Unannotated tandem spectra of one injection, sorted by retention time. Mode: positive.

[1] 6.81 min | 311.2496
MZ        Relative
-------------------
309.2070  435
309.1310  487
296.2384  512
293.2127  512
248.1389  999
220.8742  768
209.1537  512
129.0933  589

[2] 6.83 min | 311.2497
MZ        Relative
-------------------
311.2542  999
309.1321  322
293.1887  130
277.9085  240
269.1510  178
231.1001  205
200.9496  192
188.0014  205

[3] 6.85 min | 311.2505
MZ        Relative
-------------------
311.2535  999
309.2066  74
309.1299  137
300.8109  63
270.0468  174
269.9159  142
268.3021  174
136.1214  116

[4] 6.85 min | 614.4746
MZ        Relative
-------------------
614.4805  999
598.4540  144
597.4561  475
597.3873  121
595.3253  155
573.3552  149
567.2961  127
534.7816  182
529.3657  110
463.1370  121
451.2780  110
435.3187  171
415.2592  132
408.3406  149
378.3019  116
371.1585  166
356.2636  127
353.2553  155
340.3902  105
337.0951  182
325.1945  188
324.2579  127
302.9909  144
251.0615  116
239.1553  116
201.1387  121
197.1006  193
184.0682  166
179.1303  116
178.1189  260
177.1099  221
159.1169  138
134.0845  127
133.0825  166
107.0720  110
89.0601   171

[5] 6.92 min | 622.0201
MZ        Relative
-------------------
620.4438  626
619.4359  999
606.4605  214
602.2941  166
588.4504  174
577.0855  206
570.8307  166
559.0353  198
545.5660  230
541.0262  206
479.2479  143
457.9786  166
456.9904  151
413.9698  151
399.3602  301
393.9621  151
391.9764  190
337.1171  151
331.9413  166
324.9109  159
321.2348  174
311.8457  206
309.9460  159
308.2165  190
303.0291  151
290.9389  174
276.2377  174
273.1648  166
271.0427  222
265.9456  262
264.1818  214
252.1830  206
227.9442  174
208.9549  159
168.9716  174
161.0899  230

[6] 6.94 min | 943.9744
MZ        Relative
-------------------
941.6546  514
927.5120  828
923.5618  514
903.5662  485
877.0353  428
832.0845  514
797.3947  428
775.1978  571
748.8224  542
723.2837  542
699.2515  485
689.4124  428
671.6041  428
651.4289  400
647.3588  571
644.3829  885
604.3743  428
594.2970  457
577.4025  599
561.7614  656
544.2376  571
537.1203  742
507.3640  599
448.2677  428
385.2758  571
383.1171  628
322.3787  400
321.2390  599
317.7861  485
301.1709  514
267.1134  400
265.2484  885
256.0119  999
223.0612  428
221.0432  514
194.0514  571

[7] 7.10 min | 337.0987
MZ        Relative
-------------------
335.2473  999
335.2182  625
266.7970  625
242.9117  479

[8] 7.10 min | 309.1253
MZ        Relative
-------------------
307.2660  500
293.2497  472
293.1611  638
290.9149  583
289.1344  416
265.1341  444
240.9046  333
177.0599  999
94.0713   887

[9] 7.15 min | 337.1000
MZ        Relative
-------------------
322.1172  479
319.2891  333
306.9175  500
278.2175  500
277.2119  999
116.9850  395
109.1032  603

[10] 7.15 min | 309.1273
MZ        Relative
-------------------
309.1294  999
287.1134  126
283.1990  205
140.9003  205
113.1294  212
113.0616  205

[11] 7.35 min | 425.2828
MZ        Relative
-------------------
425.2882  999
408.7753  55
407.1422  118
402.8019  38
393.2034  80
376.2825  97
326.7801  63
316.9586  67
246.7820  67
215.1606  67
175.1308  97
174.9569  84
85.1056   147

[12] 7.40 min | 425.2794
MZ        Relative
-------------------
425.2855  999
421.1895  34
406.3596  77
385.1815  41
380.2338  31
361.1787  29
342.8642  14
335.2953  89
322.2389  77
299.2556  65
265.7543  48

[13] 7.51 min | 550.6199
MZ        Relative
-------------------
541.7036  405
538.0025  642
537.4893  738
536.9999  999
533.6180  286
533.1121  523
528.5157  642
527.9791  642
527.5353  523
511.5350  571
443.9770  523
427.3632  309
365.8377  380
300.3591  571
298.3474  690
278.0549  357
208.0379  809
166.9484  523
162.9101  713
135.9707  713
82.0040   547

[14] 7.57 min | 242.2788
MZ        Relative
-------------------
242.2827  999
215.0881  141
201.0742  141
196.9668  80
156.9866  123
123.1116  104
90.9761   123

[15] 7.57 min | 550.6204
MZ        Relative
-------------------
550.6271  999
548.3802  196
540.9995  187
539.5090  152
537.0015  223
531.3893  285
528.4600  294
527.9962  250
527.3938  170
478.2379  161
454.9203  178
449.2506  161
363.1042  214
337.1068  170
328.9734  214
300.0832  152
299.3523  170
298.3513  187
257.8538  125
254.9710  187
252.8607  232
247.2553  152
239.0511  223
235.0346  116
226.9985  205

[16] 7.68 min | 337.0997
MZ        Relative
-------------------
337.1030  999
335.2803  85
322.1526  119
239.2323  119
184.8877  102
139.1493  203

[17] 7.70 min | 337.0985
MZ        Relative
-------------------
335.2622  799
335.1455  542
329.1172  628
300.8421  343
288.1095  457
280.1239  400
272.8818  913
252.9109  656
251.1341  656
241.2109  742
226.9050  171
219.1401  999
206.1461  771
195.1734  428
181.1537  542
127.0378  742

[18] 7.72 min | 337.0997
MZ        Relative
-------------------
337.1039  999
335.2626  76
335.1824  143
334.0240  43
306.1087  190
301.0981  114
300.8079  67
295.8616  109
292.8651  86
218.0421  138
180.9556  29
179.1785  100
157.1213  95
123.1160  105

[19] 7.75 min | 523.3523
MZ        Relative
-------------------
521.3500  999
505.3968  229
481.3220  246
446.7048  229
417.2349  360
380.7470  377
350.7603  213
315.3201  459
313.2691  360
280.2112  311
267.1232  344
209.0791  442
203.1297  377

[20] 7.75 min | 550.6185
MZ        Relative
-------------------
539.4999  934
537.9838  934
536.9865  548
523.9786  838
493.9474  516
491.3616  806
464.7166  774
384.0221  290
376.8091  580
340.8064  709
311.9801  612
301.1675  934
298.3437  967
240.8126  548
205.0016  612
200.1165  903
137.0924  870
112.0835  838
111.1073  999

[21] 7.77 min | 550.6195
MZ        Relative
-------------------
548.6086  677
548.3754  612
547.3546  516
539.4996  645
537.4893  773
537.0231  516
536.9908  967
529.4766  806
527.9792  645
474.9032  999
414.7083  999
339.9427  612
338.0984  548
333.9768  483
324.8433  451
299.3591  902
298.3460  451
297.3262  741
282.8173  870
250.9105  516
203.0331  870

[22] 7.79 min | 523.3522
MZ        Relative
-------------------
523.3583  999
521.8419  199
521.3425  173
521.0551  99
506.9641  125
485.3579  146
476.6576  63
451.7607  99
427.9064  105
411.3526  89
314.2736  94
304.8311  110
298.3466  141
282.9509  58
276.9765  115
269.1021  125
267.1585  194
265.1020  78
241.1120  73
109.0948  131

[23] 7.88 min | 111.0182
MZ        Relative
-------------------
109.1052  333
101.0132  642
100.0667  190
100.0129  904
97.0068   999

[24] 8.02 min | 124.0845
MZ        Relative
-------------------
124.0880  999
107.9539  122

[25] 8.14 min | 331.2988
MZ        Relative
-------------------
329.2255  484
329.1949  817
325.0257  393
314.2946  666
313.2962  938
312.3734  999
253.2530  878
185.1613  726
179.0343  515
136.0796  393
117.0754  847
91.0538   787

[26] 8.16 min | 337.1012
MZ        Relative
-------------------
335.3969  666
335.1927  999
293.8606  791
284.8868  624
276.8668  832

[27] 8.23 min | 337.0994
MZ        Relative
-------------------
337.1036  999
335.2773  348
335.1861  302
319.2929  211
247.1080  183
200.8595  284
162.9126  257

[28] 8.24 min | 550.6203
MZ        Relative
-------------------
550.6282  999
548.6111  58
548.3517  38
545.5945  30
539.5085  65
539.4346  93
538.4987  70
538.2650  50
537.4844  85
536.9895  70
528.1483  55
527.9881  55
521.1100  35
520.9191  53
520.1603  30
517.6970  70
502.7225  38
482.4975  85
481.0069  80
448.0522  30
385.2675  38
384.7556  30
343.7756  50
325.3027  48
307.1793  43
302.8526  50
299.8243  30
299.3477  110
298.3432  95
295.0879  55
244.8435  53
117.9585  58

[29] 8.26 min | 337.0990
MZ        Relative
-------------------
322.7213  200
218.8689  999
217.0842  766
207.8595  200
151.0623  733

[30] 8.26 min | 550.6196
MZ        Relative
-------------------
550.6263  999
548.5983  61
548.5004  42
548.4024  52
547.3676  82
545.9568  66
537.9918  61
528.0128  106
521.1094  40
509.9815  78
503.6511  45
501.3521  31
435.8855  68
432.6775  31
374.9434  49
344.9467  54
338.1161  64
332.7327  45
298.3539  118
298.3189  42
270.2957  52
229.0942  49
223.1202  52
190.8986  75
124.0789  80

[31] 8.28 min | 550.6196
MZ        Relative
-------------------
549.1121  297
549.0515  226
548.8695  238
548.6166  345
548.4171  226
547.3589  202
540.9759  226
538.0040  452
535.5056  238
527.9835  381
526.9910  321
502.7404  214
494.7217  285
490.4388  285
424.9909  202
423.3093  250
405.1201  357
382.7387  202
371.1053  178
301.2156  476
298.3474  999
291.2179  369
275.1237  214
129.0662  178
119.9568  345
117.9542  297

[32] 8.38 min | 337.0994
MZ        Relative
-------------------
335.2107  655
321.3129  413
289.1783  689
225.1443  792
181.0597  999

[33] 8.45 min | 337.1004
MZ        Relative
-------------------
337.1027  999
335.1637  154
319.2035  244
302.1768  292
300.8075  195
254.2459  235
253.1960  203
153.0982  179
151.0965  227

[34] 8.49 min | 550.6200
MZ        Relative
-------------------
548.2527  139
546.7942  174
541.9155  139
538.5181  221
537.9775  418
536.9941  395
531.4062  314
529.0079  465
528.9759  256
528.0099  383
521.1954  163
511.8627  209
453.9299  209
427.3005  232
386.7262  174
385.7516  267
384.8291  232
384.7822  174
337.0985  360
299.3479  488
299.3101  291
298.3425  999
297.8304  174
297.2877  139
296.3270  232
238.9612  279
205.0865  383
190.9012  128
117.0904  221

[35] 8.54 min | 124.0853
MZ        Relative
-------------------
124.0856  999
124.0383  475
123.1026  216
123.0849  125

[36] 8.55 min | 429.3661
MZ        Relative
-------------------
427.3029  724
426.1409  500
417.4131  525
411.3969  624
411.3603  699
393.3617  724
393.3143  599
382.8203  450
382.3294  525
346.3093  325
324.3298  899
313.2858  724
299.1141  575
289.1686  375
284.8232  525
267.2141  525
255.2123  649
247.2392  624
247.1735  549
201.1445  999
190.8876  924
189.1226  475
183.1211  874
166.1694  599
163.1057  525
159.1245  575
109.0990  599
97.1009   899

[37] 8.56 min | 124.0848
MZ        Relative
-------------------
124.0861  999
78.0563   39

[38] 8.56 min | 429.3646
MZ        Relative
-------------------
427.3017  728
414.1357  357
412.3560  357
411.3621  999
409.2424  400
393.3455  385
370.3224  371
370.1155  528
369.2654  414
313.2891  342
310.2790  385
304.2643  357
303.2612  442
294.2054  342
248.1761  357
239.1830  542
221.1847  342
203.1348  342
201.1330  385
194.1286  528
186.9024  328
185.1315  357
184.1248  385
181.1027  357
175.1466  328
175.1123  428
159.1113  571
157.1160  571
147.1157  500
145.0997  385
134.1028  371
133.1084  485
120.0875  400
109.1031  414
95.0842   442
93.0658   385

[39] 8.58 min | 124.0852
MZ        Relative
-------------------
124.1151  180
124.0862  999
124.0367  92
123.0892  264
123.0517  125

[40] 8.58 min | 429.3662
MZ        Relative
-------------------
427.3556  558
427.2961  720
411.3619  465
411.3318  581
393.8748  488
393.2940  558
373.3522  488
367.3162  442
351.3040  418
334.1798  442
325.0542  627
295.0941  488
275.2851  511
274.2254  372
255.2056  511
254.2013  558
248.2420  511
243.2097  418
242.8496  790
237.1514  604
235.1683  348
225.0069  325
211.1367  488
201.1640  651
193.1226  465
189.1333  767
184.8687  465
184.1194  627
183.1236  627
173.1125  442
163.1513  744
159.0012  488
157.0985  511
133.0992  651
125.1392  999
95.0881   627

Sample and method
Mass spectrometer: maXis
Study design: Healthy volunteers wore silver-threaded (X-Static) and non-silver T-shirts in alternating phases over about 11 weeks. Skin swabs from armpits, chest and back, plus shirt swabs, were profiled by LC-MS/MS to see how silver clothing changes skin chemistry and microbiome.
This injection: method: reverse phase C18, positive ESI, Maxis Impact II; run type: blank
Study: Lululemon clothes study
Tags: clothes, beauty
Repository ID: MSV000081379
